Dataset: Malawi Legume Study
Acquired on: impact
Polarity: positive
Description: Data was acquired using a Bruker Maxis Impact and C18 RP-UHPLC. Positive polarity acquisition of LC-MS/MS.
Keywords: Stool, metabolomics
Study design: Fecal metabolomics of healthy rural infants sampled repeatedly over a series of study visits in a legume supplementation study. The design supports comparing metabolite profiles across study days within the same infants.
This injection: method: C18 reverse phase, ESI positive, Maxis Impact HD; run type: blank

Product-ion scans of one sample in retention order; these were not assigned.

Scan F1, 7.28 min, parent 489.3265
90.980 | 6.34
162.113 | 8.25
177.114 | 6.91
271.127 | 4.42
337.024 | 4.03
435.310 | 5.57
437.227 | 4.61
481.255 | 4.03
486.748 | 4.61
487.047 | 4.61
487.327 | 100.00
489.324 | 10.94

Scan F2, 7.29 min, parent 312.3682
140.903 | 63.17
148.088 | 52.66
172.953 | 55.29
184.980 | 60.54
202.162 | 65.79
211.135 | 68.45
265.248 | 55.29
270.278 | 100.00
279.014 | 63.17
310.255 | 65.79

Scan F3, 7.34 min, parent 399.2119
131.086 | 12.46
137.060 | 7.67
137.080 | 7.35
149.985 | 7.99
195.104 | 14.38
229.100 | 8.95
275.152 | 6.07
279.164 | 12.78
300.802 | 9.27
311.298 | 23.00
312.155 | 6.71
312.302 | 6.71
313.308 | 8.31
339.692 | 8.31
341.065 | 7.99
361.042 | 6.07
363.210 | 7.03
374.236 | 7.67
378.003 | 14.06
378.219 | 6.71
397.172 | 8.31
399.214 | 100.00

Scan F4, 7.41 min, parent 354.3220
93.038 | 5.59
95.020 | 6.91
109.106 | 11.84
117.052 | 9.54
117.078 | 7.57
118.078 | 5.92
131.085 | 9.87
132.981 | 10.86
147.084 | 18.42
213.129 | 7.57
287.820 | 5.59
313.300 | 7.89
314.312 | 7.24
331.301 | 100.00
332.224 | 5.59
332.312 | 16.11
333.313 | 5.26
339.353 | 5.26
342.670 | 9.21
354.325 | 25.66

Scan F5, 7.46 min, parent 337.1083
83.087 | 3.38
139.109 | 3.64
143.960 | 3.51
149.134 | 2.83
161.135 | 3.10
172.144 | 3.64
183.210 | 3.38
185.892 | 2.70
198.096 | 3.10
205.198 | 2.29
218.868 | 2.29
275.829 | 3.10
294.245 | 6.34
294.746 | 3.51
295.198 | 4.18
303.302 | 5.94
311.892 | 2.97
313.196 | 2.29
326.913 | 2.70
331.218 | 12.28
332.229 | 2.43
337.106 | 100.00

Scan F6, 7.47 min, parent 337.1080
81.068 | 3.62
85.095 | 3.48
86.064 | 2.78
146.998 | 2.64
195.928 | 3.06
231.090 | 3.34
275.270 | 3.62
281.243 | 3.06
294.221 | 3.62
295.243 | 2.50
303.306 | 3.34
313.199 | 4.87
331.094 | 4.31
331.221 | 11.27
332.219 | 3.20
333.230 | 5.15
333.864 | 3.34
335.180 | 2.37
335.229 | 7.65
337.107 | 100.00

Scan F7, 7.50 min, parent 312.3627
93.069 | 4.02
97.102 | 5.53
122.066 | 5.28
125.096 | 8.04
149.060 | 4.27
150.065 | 5.78
226.963 | 6.78
247.231 | 14.07
265.248 | 8.80
265.927 | 5.28
270.282 | 100.00
271.234 | 5.03
271.285 | 26.39
283.134 | 4.52
288.270 | 5.53
289.004 | 4.77
293.202 | 4.77
294.080 | 5.28
303.158 | 6.78
312.365 | 57.03

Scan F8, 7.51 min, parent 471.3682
123.121 | 3.08
137.135 | 4.61
175.014 | 3.08
187.031 | 3.38
233.036 | 3.69
251.048 | 3.85
255.877 | 3.69
285.245 | 2.77
307.117 | 2.77
352.220 | 5.38
376.224 | 2.92
435.983 | 3.23
450.371 | 2.92
453.335 | 2.46
468.868 | 2.62
468.902 | 2.77
469.246 | 5.38
469.296 | 2.77
469.331 | 2.62
469.357 | 2.77
471.368 | 100.00

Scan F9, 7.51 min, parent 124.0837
83.060 | 4.52
124.088 | 100.00

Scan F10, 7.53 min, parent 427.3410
104.107 | 4.68
141.127 | 2.84
166.084 | 5.84
187.134 | 4.51
195.058 | 3.67
226.925 | 4.17
239.153 | 4.68
242.288 | 3.51
311.299 | 7.34
313.214 | 6.51
329.759 | 4.84
349.231 | 3.51
353.233 | 3.67
355.266 | 3.00
389.210 | 3.34
408.364 | 3.84
411.849 | 2.67
425.209 | 3.17
425.282 | 4.34
427.342 | 100.00

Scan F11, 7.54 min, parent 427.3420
95.091 | 4.33
107.046 | 4.82
120.080 | 3.99
148.973 | 4.16
183.041 | 4.49
184.900 | 4.33
186.084 | 3.83
194.106 | 4.66
197.053 | 3.49
263.079 | 3.49
297.175 | 3.66
319.822 | 7.65
325.239 | 5.33
339.330 | 2.83
340.345 | 3.99
384.344 | 2.83
389.843 | 2.66
408.396 | 3.00
425.162 | 3.66
425.760 | 2.66
427.341 | 100.00

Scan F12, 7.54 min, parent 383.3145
167.046 | 6.09
185.033 | 5.54
198.144 | 4.43
233.879 | 6.37
235.247 | 4.99
236.206 | 4.43
238.110 | 6.65
243.027 | 6.09
255.125 | 4.71
261.188 | 7.48
267.118 | 6.93
316.953 | 5.54
331.222 | 5.54
337.848 | 5.82
345.318 | 5.82
363.311 | 6.37
366.340 | 6.09
381.240 | 13.85
383.316 | 100.00

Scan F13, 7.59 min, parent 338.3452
83.083 | 32.07
97.099 | 66.05
99.081 | 33.96
111.117 | 100.00
117.982 | 52.82
121.917 | 54.73
125.098 | 32.07
125.976 | 43.40
135.006 | 39.61
140.111 | 47.18
154.984 | 60.39
200.963 | 45.27
240.090 | 49.06
247.248 | 30.19
248.849 | 41.52
303.300 | 41.52
304.305 | 33.96
321.330 | 90.55
326.915 | 30.19
331.221 | 49.06
338.342 | 98.12

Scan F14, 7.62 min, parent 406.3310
154.964 | 6.11
155.014 | 4.30
172.994 | 5.43
184.075 | 5.20
184.888 | 3.62
250.998 | 3.85
264.281 | 7.92
303.182 | 4.75
332.258 | 7.46
359.252 | 4.75
360.327 | 7.92
369.395 | 5.43
404.197 | 4.53
404.356 | 9.28
406.333 | 100.00

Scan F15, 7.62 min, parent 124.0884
107.060 | 7.51
116.973 | 9.94
122.099 | 6.84
124.087 | 100.00

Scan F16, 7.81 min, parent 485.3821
155.009 | 4.98
155.118 | 5.88
159.012 | 3.85
200.181 | 7.24
263.036 | 3.62
313.262 | 4.30
321.215 | 4.98
329.165 | 7.24
332.210 | 4.07
433.252 | 3.62
469.132 | 3.85
483.317 | 6.79
485.381 | 100.00

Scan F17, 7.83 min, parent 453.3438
96.920 | 7.28
138.126 | 6.37
140.069 | 6.67
170.943 | 7.57
187.146 | 4.85
190.167 | 4.85
227.194 | 5.45
234.007 | 21.81
282.283 | 6.06
317.087 | 10.00
413.264 | 5.76
417.179 | 6.37
436.422 | 5.15
437.416 | 6.37
451.103 | 5.45
451.321 | 5.76
453.346 | 100.00

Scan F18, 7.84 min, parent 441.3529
99.083 | 5.06
138.912 | 4.08
182.898 | 3.10
201.136 | 6.04
220.028 | 2.94
224.884 | 3.75
240.263 | 5.22
248.125 | 3.92
275.104 | 3.43
299.172 | 3.75
324.347 | 6.20
356.304 | 3.92
358.781 | 4.24
383.221 | 5.22
385.301 | 2.77
397.978 | 2.77
411.334 | 2.77
424.256 | 3.75
425.309 | 3.43
436.352 | 3.10
439.506 | 3.75
441.357 | 100.00

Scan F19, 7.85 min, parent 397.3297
80.949 | 6.40
83.084 | 7.42
89.056 | 6.14
109.067 | 5.11
125.000 | 6.14
136.088 | 6.40
184.073 | 6.65
184.890 | 6.14
198.093 | 7.16
208.991 | 5.11
233.153 | 5.88
237.128 | 5.37
251.002 | 7.67
258.221 | 6.65
281.964 | 4.86
299.160 | 4.86
309.253 | 6.40
337.104 | 5.37
352.376 | 8.70
380.341 | 5.88
395.238 | 4.61
397.333 | 100.00

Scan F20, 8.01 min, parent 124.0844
116.975 | 4.12
119.958 | 4.53
124.086 | 100.00

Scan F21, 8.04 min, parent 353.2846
95.085 | 4.66
103.077 | 5.99
113.071 | 5.54
130.056 | 4.21
177.006 | 7.54
251.131 | 4.21
278.169 | 4.43
313.293 | 8.65
329.161 | 3.77
331.303 | 12.19
337.169 | 3.99
353.286 | 100.00

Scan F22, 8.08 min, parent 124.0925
83.060 | 100.00
115.964 | 85.67

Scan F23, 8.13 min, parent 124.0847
83.050 | 2.19
124.087 | 100.00

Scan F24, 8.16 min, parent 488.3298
89.060 | 9.17
101.070 | 6.81
117.089 | 15.09
153.127 | 7.40
177.116 | 7.99
184.881 | 6.51
232.128 | 6.51
233.173 | 10.95
282.179 | 7.99
284.900 | 5.92
300.817 | 9.77
341.352 | 7.69
356.816 | 8.28
414.711 | 10.06
418.803 | 5.92
420.295 | 9.77
442.317 | 6.81
447.296 | 5.92
458.704 | 8.28
486.134 | 6.21
486.391 | 12.13
488.332 | 100.00

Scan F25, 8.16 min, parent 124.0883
83.061 | 6.24
84.045 | 6.34
104.017 | 3.55
115.969 | 3.23
124.087 | 100.00

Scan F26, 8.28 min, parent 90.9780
88.005 | 100.00

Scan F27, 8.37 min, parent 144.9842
121.964 | 100.00
122.971 | 4.62
131.961 | 13.66
144.983 | 46.85

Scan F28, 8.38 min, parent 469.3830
80.945 | 6.96
155.008 | 7.80
162.898 | 7.24
176.089 | 7.52
200.085 | 10.31
206.898 | 6.68
226.954 | 6.68
266.251 | 6.68
284.813 | 16.43
300.000 | 6.96
301.122 | 10.58
302.827 | 6.68
339.186 | 6.41
345.240 | 8.07
354.811 | 8.07
426.001 | 6.96
447.016 | 6.41
466.530 | 14.21
466.970 | 7.80
467.316 | 22.29
467.539 | 19.78
469.384 | 100.00

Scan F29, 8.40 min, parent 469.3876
85.030 | 3.46
162.909 | 6.16
180.181 | 3.13
183.032 | 4.86
190.906 | 5.51
283.120 | 2.38
284.812 | 9.52
285.803 | 2.59
302.829 | 6.70
320.862 | 2.70
326.708 | 2.81
330.908 | 2.92
373.347 | 2.81
460.905 | 3.46
466.285 | 4.22
466.501 | 4.00
466.550 | 3.67
466.825 | 3.13
467.312 | 14.27
467.546 | 4.86
467.812 | 2.49
469.386 | 100.00

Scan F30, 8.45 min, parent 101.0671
100.081 | 20.72
100.111 | 6.15
101.069 | 100.00
101.116 | 5.50
